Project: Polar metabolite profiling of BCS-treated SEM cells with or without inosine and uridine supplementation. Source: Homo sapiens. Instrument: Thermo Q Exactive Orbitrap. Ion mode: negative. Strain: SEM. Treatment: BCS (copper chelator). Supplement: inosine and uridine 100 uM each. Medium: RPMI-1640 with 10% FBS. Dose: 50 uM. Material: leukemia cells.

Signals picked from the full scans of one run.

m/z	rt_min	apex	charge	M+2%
110.971	11.07	4.6e5	-	-
132.996	11.07	4.5e5	-	-
128.969	11.07	3.9e5	1	-
300.914	11.07	2.2e5	-	-
617.154	11.07	2.1e5	-	-
400.983	11.07	1.8e5	-	-
235.027	11.07	1.8e5	-	-
202.942	11.07	1.2e5	-	-
328.980	11.07	1.2e5	-	-
611.147	11.07	9.4e4	-	-
308.072	11.07	8.8e4	-	-
364.053	11.07	8.3e4	-	-
325.022	11.07	7.5e4	-	-
289.001	11.09	8.9e5	1	-
112.989	11.09	5.5e5	-	-
376.894	11.09	2.7e5	-	-
215.057	11.09	2.7e5	-	-
154.948	11.09	1.5e5	-	-
321.008	11.09	1.5e5	-	-
418.959	11.09	1.3e5	-	-
186.966	11.09	1.2e5	-	-
320.991	11.09	1.0e5	-	-
234.903	11.09	9.8e4	-	-
505.083	11.09	9.7e4	-	-
314.006	11.09	9.0e4	-	-
284.268	11.09	7.5e4	-	-
129.094	11.09	7.0e4	-	-
230.996	11.09	6.6e4	-	-
269.014	11.09	5.8e4	-	-
87.009	11.10	7.1e5	-	-
301.020	11.10	6.2e5	1	-
204.980	11.10	3.2e5	-	-
221.939	11.10	2.6e5	-	-
391.051	11.10	2.5e5	-	-
299.916	11.10	2.5e5	-	-
287.953	11.10	2.4e5	-	-
335.062	11.10	1.7e5	-	-
282.957	11.10	1.5e5	-	-
89.010	11.10	1.5e5	-	-
155.036	11.10	1.4e5	-	-
340.982	11.10	1.2e5	-	-
226.932	11.10	1.2e5	-	-
312.942	11.10	1.2e5	-	-
251.077	11.10	9.8e4	-	-
149.955	11.10	9.7e4	-	-
132.000	11.10	8.9e4	-	-
203.984	11.10	7.8e4	-	-
114.986	11.10	7.8e4	-	-
162.919	11.10	7.6e4	-	-
348.916	11.10	7.1e4	-	-
365.073	11.10	7.0e4	-	-
96.960	11.12	1.5e6	-	-
88.991	11.12	3.7e5	-	-
281.015	11.12	3.2e5	-	-
290.947	11.12	2.6e5	-	-
288.004	11.12	2.2e5	-	-
246.062	11.12	1.5e5	-	-
171.104	11.12	1.2e5	-	-
290.020	11.12	8.6e4	-	-
368.966	11.12	7.3e4	-	-
115.078	11.12	6.8e4	-	-
143.036	11.12	6.5e4	-	-
278.015	11.12	6.1e4	-	-
169.989	11.12	4.8e4	-	-
210.973	11.14	1.1e6	-	-
288.950	11.14	9.4e5	-	-
270.939	11.14	4.5e5	-	-
200.966	11.14	4.0e5	-	-
209.977	11.14	2.6e5	-	-
510.956	11.14	1.6e5	-	-
166.976	11.14	1.3e5	-	-
289.949	11.14	1.2e5	-	-
269.943	11.14	1.1e5	-	-
137.037	11.14	9.9e4	-	-
368.994	11.14	9.8e4	-	-
135.037	11.14	8.0e4	-	-
192.962	11.14	7.9e4	-	-
363.093	11.14	6.1e4	-	-
178.015	11.14	5.7e4	-	-
92.027	11.14	5.4e4	-	-
241.217	11.14	5.3e4	-	-
188.021	11.14	4.9e4	-	-
366.927	11.16	1.5e5	-	-
384.989	11.16	1.1e5	-	-
88.992	11.16	1.1e5	-	-
277.001	11.16	6.5e4	-	-
134.026	11.16	5.9e4	-	-
203.021	11.18	3.8e5	-	-
201.041	11.18	3.4e5	-	-
245.030	11.18	3.1e5	-	-
182.060	11.18	5.1e4	-	-
521.020	11.18	4.9e4	-	-
304.011	11.18	4.9e4	-	-
265.020	11.20	1.0e6	1	-
87.009	11.20	7.2e5	-	-
175.018	11.20	1.9e5	-	-
248.973	11.20	1.2e5	-	-
241.036	11.20	5.4e4	-	-
208.938	11.22	1.2e5	-	-
156.031	11.22	7.1e4	-	-
173.027	11.22	6.7e4	-	-
404.028	11.22	5.7e4	-	-
390.982	11.24	2.8e5	-	-
439.053	11.24	2.7e5	-	-
261.073	11.24	1.1e5	-	-
185.010	11.24	1.0e5	-	-
231.051	11.24	8.4e4	-	-
171.989	11.24	5.0e4	-	-
213.079	11.24	4.5e4	-	-
215.020	11.24	4.2e4	-	-
425.094	11.26	9.1e4	-	-
438.057	11.26	7.2e4	-	-
118.006	11.26	5.6e4	-	-
440.085	11.26	5.2e4	-	-
465.069	11.26	5.1e4	-	-
408.047	11.28	1.2e6	-	-
217.036	11.28	5.9e5	-	-
293.051	11.28	5.1e5	1	-
138.972	11.28	3.6e5	-	-
303.036	11.28	2.6e5	-	-
235.010	11.28	1.2e5	-	-
187.026	11.28	1.1e5	-	-
247.057	11.28	7.2e4	-	-
270.992	11.28	6.5e4	-	-
123.903	11.28	5.2e4	-	-
555.066	11.28	4.5e4	-	-
216.910	11.30	2.7e5	-	-
509.059	11.30	1.1e5	-	-
467.067	11.30	5.2e4	-	-
441.033	11.30	4.9e4	-	-
196.924	11.30	4.5e4	-	-
272.041	11.32	2.8e5	-	-
511.074	11.32	1.9e5	-	-
422.039	11.32	1.3e5	-	-
391.021	11.32	1.2e5	-	-
493.064	11.32	8.4e4	-	-
395.083	11.32	5.5e4	-	-
235.046	11.32	4.4e4	-	-
492.932	11.34	6.2e5	1	-
194.928	11.34	4.4e5	-	-
231.015	11.34	1.7e5	-	-
594.926	11.34	1.0e5	-	-
602.912	11.34	8.8e4	-	-
557.081	11.34	5.2e4	-	-
375.038	11.36	5.2e5	1	-
142.016	11.36	3.9e5	-	-
513.090	11.36	3.0e5	-	-
272.992	11.36	2.6e5	-	-
98.956	11.36	1.6e5	-	-
374.041	11.36	1.4e5	-	-
302.967	11.36	1.3e5	-	-
350.042	11.36	1.3e5	-	-
174.964	11.36	8.8e4	-	-
406.044	11.36	7.7e4	-	-
144.031	11.36	6.6e4	-	-
294.179	11.36	6.5e4	-	-
421.042	11.36	6.3e4	-	-
567.065	11.36	5.0e4	-	-
510.078	11.36	4.8e4	-	-
87.009	11.38	7.2e5	-	-
442.017	11.38	3.8e5	-	-
396.970	11.38	1.8e5	-	-
217.017	11.38	1.7e5	-	-
252.960	11.38	1.7e5	-	-
134.019	11.38	5.5e4	-	-
261.966	11.38	3.4e4	-	-
186.005	11.40	7.2e5	1	-
288.987	11.40	1.6e5	-	-
364.029	11.40	8.1e4	-	-
158.926	11.40	6.8e4	-	-
130.016	11.40	5.0e4	-	-
198.064	11.40	4.4e4	-	-
313.019	11.40	3.4e4	-	-
365.036	11.42	1.0e6	1	-
463.003	11.42	4.5e5	1	-
372.971	11.42	2.7e5	1	-
392.903	11.42	1.5e5	-	-
199.008	11.42	1.4e5	-	-
495.080	11.42	1.2e5	-	-
512.094	11.42	8.9e4	-	-
514.093	11.42	7.7e4	-	-
524.078	11.42	6.6e4	-	-
251.962	11.44	1.4e6	2	-
216.015	11.44	1.2e6	-	-
390.036	11.44	8.7e5	-	-
125.026	11.44	4.2e5	-	-
78.959	11.44	1.6e5	-	-
174.938	11.44	1.3e5	-	-
602.898	11.44	1.3e5	-	-
371.975	11.44	6.8e4	-	-
423.058	11.44	6.1e4	-	-
383.047	11.44	5.9e4	-	-
237.125	11.44	5.2e4	-	-
130.089	11.44	4.4e4	-	-
529.956	11.44	4.3e4	-	-
124.018	11.46	7.7e5	-	-
402.995	11.46	5.2e5	1	-
294.993	11.46	4.7e5	-	-
212.990	11.46	1.4e5	-	-
433.062	11.46	1.1e5	-	-
365.053	11.46	1.0e5	-	-
564.953	11.46	8.3e4	-	-
493.947	11.46	5.9e4	-	-
319.989	11.46	5.7e4	-	-
323.062	11.46	5.7e4	-	-
551.069	11.46	4.5e4	-	-
194.031	11.46	4.4e4	-	-
113.037	11.46	4.3e4	-	-
99.009	11.48	7.1e5	-	-
123.010	11.48	4.3e5	-	-
244.046	11.48	2.1e5	-	-
393.037	11.48	1.3e5	-	-
526.911	11.48	1.3e5	-	-
293.997	11.48	1.1e5	-	-
305.062	11.48	1.1e5	-	-
494.928	11.48	1.0e5	-	-
191.030	11.48	9.4e4	-	-
191.028	11.48	8.7e4	-	-
377.073	11.48	3.9e4	-	-
333.046	11.50	7.8e5	-	-
111.021	11.50	1.5e5	-	-
78.959	11.50	1.4e5	-	-
351.057	11.50	1.3e5	-	-
261.025	11.50	8.6e4	-	-
164.029	11.50	6.8e4	-	-
262.057	11.50	6.4e4	-	-
471.099	11.50	5.9e4	-	-
483.079	11.50	5.6e4	-	-
390.048	11.50	5.1e4	-	-
124.042	11.50	3.8e4	-	-
233.031	11.52	1.4e5	-	-
277.020	11.52	8.6e4	-	-
394.992	11.52	8.0e4	-	-
216.020	11.52	5.5e4	-	-
216.981	11.52	5.0e4	-	-
504.067	11.52	4.3e4	-	-
306.977	11.52	3.8e4	-	-
98.967	11.54	1.9e5	-	-
288.975	11.54	5.7e4	-	-
461.074	11.54	5.5e4	-	-
374.987	11.54	5.5e4	-	-
164.036	11.54	3.6e4	-	-
197.978	11.56	1.8e5	-	-
449.074	11.56	1.1e5	-	-
131.000	11.56	9.9e4	-	-
394.938	11.56	8.4e4	-	-
431.014	11.56	6.1e4	-	-
229.959	11.56	5.1e4	-	-
236.998	11.56	4.6e4	-	-
277.056	11.58	3.3e5	-	-
321.046	11.58	2.8e5	-	-
310.988	11.58	2.1e5	-	-
388.966	11.58	1.2e5	-	-
157.015	11.58	1.1e5	-	-
331.031	11.58	1.0e5	-	-
229.036	11.58	6.2e4	-	-
210.041	11.58	5.6e4	-	-
113.001	11.58	5.0e4	-	-
461.093	11.58	4.9e4	-	-
479.068	11.58	4.8e4	-	-
118.006	11.58	4.1e4	-	-
88.040	11.58	4.0e4	-	-
188.021	11.58	3.9e4	-	-
604.070	11.60	1.8e5	-	-
175.019	11.60	9.3e4	-	-
189.005	11.60	9.0e4	-	-
198.955	11.60	8.8e4	-	-
415.956	11.60	8.5e4	-	-
378.048	11.60	6.9e4	-	-
405.067	11.60	5.4e4	-	-
249.062	11.60	5.3e4	-	-
74.994	11.60	4.4e4	-	-
365.073	11.62	3.8e4	-	-
362.053	11.64	5.2e4	-	-
257.031	11.66	9.2e4	-	-
318.047	11.66	7.2e4	-	-
181.015	11.66	6.5e4	-	-
144.032	11.66	4.7e4	-	-
243.015	11.66	3.7e4	-	-
364.041	11.68	8.0e5	-	-
338.989	11.68	2.9e5	-	-
139.016	11.68	7.2e4	-	-
150.021	11.68	5.5e4	-	-
199.025	11.68	5.0e4	-	-
215.020	11.68	5.0e4	-	-
106.997	11.70	8.4e5	-	-
201.041	11.70	3.7e5	-	-
469.083	11.70	1.0e5	-	-
239.020	11.70	6.3e4	-	-
158.936	11.70	5.9e4	-	-
188.026	11.70	4.6e4	-	-
344.977	11.72	1.3e6	1	-
453.088	11.72	2.9e5	-	-
297.083	11.72	1.4e5	-	-
286.919	11.72	1.1e5	-	-
219.052	11.72	1.1e5	-	-
87.045	11.72	6.7e4	-	-
163.075	11.72	6.7e4	-	-
125.037	11.72	5.7e4	-	-
189.041	11.72	5.1e4	-	-
154.063	11.72	4.9e4	-	-
359.026	11.74	2.9e5	-	-
136.995	11.74	2.4e5	-	-
319.048	11.74	1.6e5	-	-
337.058	11.74	1.4e5	-	-
447.022	11.74	9.7e4	-	-
274.057	11.74	8.5e4	-	-
136.005	11.74	8.1e4	-	-
80.012	11.74	5.5e4	-	-
175.087	11.74	4.8e4	-	-
247.010	11.76	1.3e6	1	-
421.062	11.76	6.2e5	1	-
305.051	11.76	1.8e5	-	-
189.022	11.76	1.7e5	-	-
484.025	11.76	1.5e5	-	-
78.959	11.76	1.2e5	-	-
251.971	11.76	9.1e4	-	-
212.975	11.76	7.1e4	-	-
431.047	11.76	6.8e4	-	-
337.041	11.78	1.3e6	1	-
485.021	11.78	2.0e5	-	-
482.979	11.78	1.8e5	-	-
365.043	11.78	1.7e5	-	-
197.969	11.78	1.2e5	-	-
515.089	11.78	5.9e4	-	-
503.946	11.80	3.7e5	-	-
263.041	11.80	2.2e5	-	-
379.006	11.80	8.3e4	-	-
138.003	11.80	6.1e4	-	-
559.097	11.82	2.0e5	-	-
171.140	11.82	1.3e5	-	-
369.000	11.82	1.2e5	-	-
481.977	11.84	1.4e6	-	-
87.009	11.84	7.6e5	-	-
251.470	11.84	6.8e5	2	-
112.990	11.84	4.1e5	-	-
357.027	11.84	3.6e5	-	-
198.014	11.84	2.5e5	-	-
402.011	11.84	1.9e5	-	-
98.967	11.84	1.7e5	-	-
112.014	11.84	1.4e5	-	-
139.005	11.84	1.1e5	-	-
95.014	11.84	1.0e5	-	-
227.021	11.84	9.0e4	-	-
379.032	11.86	9.9e5	-	-
99.009	11.86	7.7e5	-	-
153.991	11.86	6.7e5	-	-
425.038	11.86	6.0e5	-	-
123.995	11.86	2.7e5	-	-
410.960	11.86	1.6e5	-	-
351.057	11.86	1.5e5	-	-
201.982	11.86	1.3e5	-	-
82.030	11.86	1.1e5	-	-
82.961	11.86	8.5e4	-	-
197.912	11.88	1.1e6	-	-
154.003	11.88	4.7e5	-	-
73.029	11.88	2.0e5	-	-
123.993	11.88	7.9e4	-	-
198.063	11.90	1.5e6	-	-
198.000	11.90	1.1e6	-	-
197.968	11.90	5.4e5	-	-
167.990	11.90	5.0e5	-	-
156.002	11.90	3.1e5	-	-
154.050	11.90	3.0e5	-	-
156.997	11.90	2.7e5	-	-
276.982	11.90	2.1e5	-	-
131.036	11.90	1.7e5	-	-
568.982	11.90	1.6e5	-	-
154.009	11.90	1.6e5	-	-
308.981	11.90	1.6e5	-	-
345.027	11.90	1.5e5	-	-
181.993	11.90	1.2e5	-	-
197.692	11.90	9.8e4	-	-
85.029	11.92	1.1e6	-	-
319.031	11.92	1.1e6	-	-
136.995	11.92	1.1e6	-	-
135.987	11.92	8.8e5	-	-
154.005	11.92	6.8e5	-	-
107.992	11.92	5.4e5	-	-
125.008	11.92	4.6e5	-	-
98.490	11.92	4.2e5	-	-
291.036	11.92	2.4e5	-	-
242.013	11.92	1.8e5	-	-
213.987	11.92	1.6e5	-	-
164.019	11.92	1.4e5	-	-
139.024	11.92	1.2e5	-	-
440.945	11.92	9.9e4	-	-
171.988	11.92	9.7e4	-	-
168.985	11.94	1.1e6	-	-
124.995	11.94	6.9e5	-	-
349.041	11.94	4.0e5	-	-
126.987	11.94	2.0e5	-	-
288.036	11.94	2.0e5	-	-
257.030	11.94	1.7e5	-	-
94.996	11.94	1.6e5	-	-
420.046	11.94	1.4e5	-	-
504.946	11.94	1.3e5	-	-
109.984	11.94	6.5e4	-	-
458.902	11.96	1.3e6	1	51
138.987	11.96	8.3e5	-	-
